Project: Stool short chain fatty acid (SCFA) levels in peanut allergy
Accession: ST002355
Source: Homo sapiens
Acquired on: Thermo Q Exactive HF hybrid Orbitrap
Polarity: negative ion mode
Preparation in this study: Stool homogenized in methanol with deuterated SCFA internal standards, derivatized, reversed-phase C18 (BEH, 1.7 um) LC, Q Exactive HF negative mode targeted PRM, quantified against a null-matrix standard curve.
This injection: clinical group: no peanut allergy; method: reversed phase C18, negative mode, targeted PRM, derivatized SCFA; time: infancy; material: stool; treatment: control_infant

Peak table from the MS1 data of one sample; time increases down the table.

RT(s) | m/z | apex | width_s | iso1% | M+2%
572 | 242.9861 | 1.3e4 | 3 | - | -
572 | 156.8941 | 1.2e4 | 3 | - | -
572 | 396.8917 | 1.2e4 | 83 | - | -
572 | 443.8660 | 1.0e4 | 29 | - | -
572 | 162.0190 | 1.7e4 | 18 | - | -
572 | 254.9900 | 1.4e4 | 8 | - | -
572 | 160.8413 | 9.9e3 | 13 | - | -
573 | 342.0079 | 1.5e4 | 11 | - | -
573 | 285.0371 | 1.2e4 | 46 | - | -
573 | 235.8634 | 1.4e4 | 1 | - | -
573 | 187.0184 | 1.3e4 | 37 | - | -
573 | 178.0504 | 1.2e4 | 79 | - | -
573 | 236.7591 | 1.1e4 | 2 | - | -
573 | 425.0262 | 1.1e4 | 40 | - | -
573 | 180.8991 | 9.1e3 | 11 | - | -
573 | 186.9984 | 8.7e3 | 6 | - | -
573 | 159.8931 | 1.4e4 | 10 | - | -
573 | 203.0135 | 1.1e4 | 32 | - | -
573 | 236.9792 | 1.0e4 | 33 | - | -
573 | 333.9386 | 8.2e3 | 2 | - | -
573 | 259.9340 | 7.4e3 | 1 | - | -
573 | 455.0154 | 6.8e3 | 3 | - | -
573 | 209.0817 | 1.8e4 | 4 | - | -
573 | 242.1762 | 1.4e4 | 16 | - | -
573 | 466.9979 | 9.3e3 | 25 | - | -
573 | 246.1641 | 8.9e3 | 3 | - | -
573 | 219.9499 | 7.6e3 | 6 | - | -
574 | 329.2338 | 2.3e4 | 3 | - | -
574 | 247.0201 | 1.2e4 | 67 | - | -
574 | 166.0139 | 9.2e3 | 9 | - | -
574 | 434.9916 | 7.2e3 | 2 | - | -
574 | 234.9119 | 9.2e3 | 15 | - | -
574 | 174.9258 | 8.4e3 | 7 | - | -
574 | 343.0030 | 7.4e3 | 3 | - | -
574 | 153.8678 | 6.8e3 | 5 | - | -
575 | 265.0309 | 8.5e3 | 23 | - | -
575 | 282.9540 | 8.3e3 | 8 | - | -
575 | 226.9007 | 6.4e3 | 2 | - | -
575 | 250.1451 | 6.2e3 | 2 | - | -
575 | 376.9858 | 2.1e4 | 11 | - | -
575 | 281.0258 | 7.5e3 | 1 | - | -
575 | 242.8747 | 7.4e3 | 4 | - | -
575 | 227.1288 | 1.7e4 | 4 | - | -
575 | 346.9978 | 6.9e3 | 2 | - | -
575 | 172.8296 | 6.6e3 | 8 | - | -
575 | 409.0509 | 7.5e3 | 5 | - | -
575 | 249.0192 | 6.7e3 | 6 | - | -
576 | 212.9979 | 8.6e3 | 5 | - | -
576 | 199.0008 | 8.5e3 | 21 | - | -
576 | 312.9920 | 7.5e3 | 5 | - | -
576 | 272.8992 | 7.1e3 | 5 | - | -
576 | 227.9667 | 5.7e3 | 2 | - | -
576 | 398.9903 | 6.8e3 | 6 | - | -
576 | 229.9010 | 6.5e3 | 2 | - | -
576 | 207.9841 | 5.8e3 | 3 | - | -
576 | 230.9090 | 5.5e3 | 3 | - | -
577 | 280.0110 | 1.0e4 | 10 | - | -
577 | 302.9916 | 7.3e3 | 5 | - | -
577 | 203.8442 | 7.1e3 | 8 | - | -
577 | 187.9414 | 6.8e3 | 7 | - | -
577 | 469.2272 | 1.6e4 | 3 | - | -
577 | 171.9801 | 1.3e4 | 4 | - | -
577 | 201.9321 | 8.3e3 | 4 | - | -
577 | 304.9177 | 8.2e3 | 3 | - | -
577 | 216.9371 | 6.9e3 | 6 | - | -
577 | 333.9386 | 6.6e3 | 2 | - | -
577 | 289.0323 | 1.7e4 | 26 | - | -
577 | 245.0217 | 7.1e3 | 4 | - | -
577 | 234.9837 | 6.7e3 | 3 | - | -
577 | 459.0482 | 6.0e3 | 1 | - | -
577 | 262.9950 | 9.3e3 | 13 | - | -
577 | 193.9263 | 8.7e3 | 20 | - | -
578 | 228.9029 | 8.0e3 | 6 | - | -
578 | 259.8562 | 6.2e3 | 2 | - | -
578 | 356.8312 | 1.0e4 | 33 | - | -
578 | 379.1567 | 8.6e3 | 6 | - | -
578 | 440.9990 | 7.1e3 | 3 | - | -
578 | 190.9933 | 2.2e4 | 9 | - | -
578 | 199.8993 | 1.2e4 | 43 | - | -
578 | 368.8902 | 1.1e4 | 43 | - | -
578 | 174.9151 | 6.5e3 | 2 | - | -
578 | 306.9826 | 6.1e3 | 3 | - | -
579 | 375.8784 | 8.1e3 | 3 | - | -
579 | 324.0174 | 7.1e3 | 2 | - | -
579 | 322.8873 | 7.0e3 | 2 | - | -
579 | 190.9933 | 2.3e4 | 21 | - | -
579 | 302.9916 | 7.2e3 | 4 | - | -
580 | 326.0166 | 7.6e3 | 3 | - | -
580 | 437.2763 | 2.1e4 | 11 | - | -
580 | 250.1451 | 6.2e3 | 4 | - | -
580 | 282.9500 | 1.0e4 | 79 | - | -
580 | 329.2338 | 8.9e3 | 4 | - | -
580 | 455.0150 | 7.8e3 | 9 | - | -
580 | 459.0116 | 6.5e3 | 2 | - | -
581 | 302.8994 | 7.2e3 | 2 | - | -
581 | 307.8909 | 6.8e3 | 4 | - | -
581 | 267.9092 | 8.6e3 | 23 | - | -
581 | 183.0048 | 5.8e3 | 3 | - | -
581 | 318.0927 | 2.3e4 | 3 | - | -
581 | 243.9471 | 7.8e3 | 5 | - | -
581 | 201.9321 | 7.2e3 | 2 | - | -
581 | 409.0311 | 7.0e3 | 2 | - | -
581 | 434.9917 | 6.9e3 | 3 | - | -
581 | 350.8589 | 6.8e3 | 12 | - | -
581 | 219.8454 | 6.7e3 | 9 | - | -
581 | 150.9461 | 6.0e3 | 3 | - | -
581 | 315.0741 | 8.9e3 | 2 | - | -
581 | 153.8678 | 7.5e3 | 5 | - | -
581 | 343.0029 | 7.2e3 | 3 | - | -
581 | 234.1583 | 6.0e3 | 3 | - | -
582 | 347.0133 | 7.7e3 | 6 | - | -
582 | 234.9837 | 7.1e3 | 4 | - | -
582 | 475.0232 | 6.8e3 | 3 | - | -
582 | 281.0422 | 6.8e3 | 2 | - | -
582 | 304.9144 | 9.0e3 | 25 | - | -
582 | 176.9515 | 8.0e3 | 9 | - | -
582 | 409.0511 | 8.0e3 | 9 | - | -
582 | 217.0093 | 7.9e3 | 9 | - | -
582 | 366.9840 | 7.8e3 | 6 | - | -
582 | 172.8297 | 7.6e3 | 1 | - | -
582 | 187.0383 | 7.0e3 | 5 | - | -
582 | 439.0041 | 6.8e3 | 5 | - | -
582 | 304.9178 | 6.5e3 | 2 | - | -
582 | 272.8993 | 6.1e3 | 4 | - | -
583 | 375.2395 | 1.7e4 | 3 | - | -
583 | 174.9979 | 1.0e4 | 5 | - | -
583 | 207.0048 | 8.0e3 | 6 | - | -
583 | 242.9863 | 5.9e3 | 2 | - | -
583 | 261.0169 | 2.1e4 | 13 | - | -
583 | 223.9020 | 1.2e4 | 72 | - | -
583 | 219.0085 | 8.2e3 | 13 | - | -
583 | 379.1568 | 8.1e3 | 5 | - | -
583 | 221.9028 | 7.1e3 | 4 | - | -
583 | 180.9230 | 7.0e3 | 6 | - | -
583 | 229.9011 | 6.9e3 | 10 | - | -
583 | 254.9865 | 6.8e3 | 7 | - | -
583 | 291.0274 | 5.8e3 | 2 | - | -
583 | 245.0217 | 6.5e3 | 5 | - | -
583 | 431.2294 | 1.0e4 | 2 | - | -
583 | 196.9840 | 6.8e3 | 3 | - | -
583 | 181.0095 | 6.5e3 | 4 | - | -
583 | 204.9891 | 6.4e3 | 3 | - | -
584 | 286.9764 | 1.8e4 | 10 | - | -
584 | 290.9917 | 1.1e4 | 13 | - | -
584 | 299.0527 | 8.6e3 | 6 | - | -
584 | 343.0228 | 6.7e3 | 5 | - | -
584 | 195.0072 | 6.5e3 | 3 | - | -
584 | 431.0330 | 6.5e3 | 4 | - | -
584 | 235.0978 | 9.7e3 | 6 | - | -
584 | 375.0089 | 6.8e3 | 3 | - | -
584 | 154.9955 | 6.6e3 | 4 | - | -
584 | 419.0169 | 5.8e3 | 4 | - | -
584 | 174.9979 | 1.4e4 | 2 | - | -
584 | 429.0009 | 7.4e3 | 18 | - | -
585 | 185.0027 | 1.3e4 | 39 | - | -
585 | 327.9744 | 9.0e3 | 47 | - | -
585 | 340.2038 | 7.9e3 | 8 | - | -
585 | 498.2905 | 2.5e4 | 3 | - | -
585 | 234.9343 | 8.1e3 | 28 | - | -
585 | 314.8744 | 7.3e3 | 3 | - | -
585 | 234.1582 | 6.6e3 | 1 | - | -
585 | 258.9813 | 9.1e3 | 8 | - | -
585 | 375.8785 | 7.9e3 | 17 | - | -
585 | 174.9258 | 6.5e3 | 3 | - | -
586 | 159.9811 | 9.6e3 | 17 | - | -
586 | 196.9840 | 6.9e3 | 2 | - | -
586 | 287.9059 | 8.2e3 | 12 | - | -
586 | 287.0167 | 1.9e4 | 18 | - | -
586 | 356.0238 | 8.3e3 | 9 | - | -
586 | 155.8734 | 7.7e3 | 6 | - | -
586 | 249.0192 | 7.5e3 | 3 | - | -
586 | 434.9916 | 6.7e3 | 6 | - | -
586 | 235.8641 | 6.1e3 | 1 | - | -
587 | 401.0260 | 8.1e3 | 2 | - | -
587 | 203.8442 | 8.1e3 | 4 | - | -
587 | 197.0028 | 8.1e3 | 7 | - | -
587 | 295.0006 | 7.2e3 | 7 | - | -
587 | 236.7590 | 9.9e3 | 6 | - | -
587 | 343.0028 | 7.8e3 | 1 | - | -
587 | 459.0480 | 6.4e3 | 2 | - | -
587 | 234.1582 | 6.3e3 | 2 | - | -
587 | 207.9839 | 5.6e3 | 2 | - | -
587 | 407.2809 | 1.4e4 | 2 | - | -
587 | 396.9948 | 7.5e3 | 2 | - | -
587 | 234.7616 | 2.3e4 | 7 | - | -
587 | 347.0133 | 7.5e3 | 1 | - | -
587 | 431.0328 | 6.2e3 | 2 | - | -
588 | 195.0054 | 8.7e3 | 8 | - | -
588 | 219.9231 | 8.0e3 | 2 | - | -
588 | 459.0118 | 7.1e3 | 3 | - | -
588 | 236.9956 | 7.0e3 | 3 | - | -
588 | 383.0753 | 2.0e4 | 4 | - | -
588 | 330.8997 | 8.6e3 | 17 | - | -
588 | 367.0239 | 8.2e3 | 2 | - | -
588 | 230.7664 | 2.6e4 | 8 | - | -
588 | 333.9386 | 6.7e3 | 4 | - | -
588 | 249.0354 | 8.0e3 | 6 | - | -
588 | 356.0238 | 7.9e3 | 2 | - | -
588 | 382.9949 | 7.8e3 | 2 | - | -
588 | 166.0139 | 6.8e3 | 2 | - | -
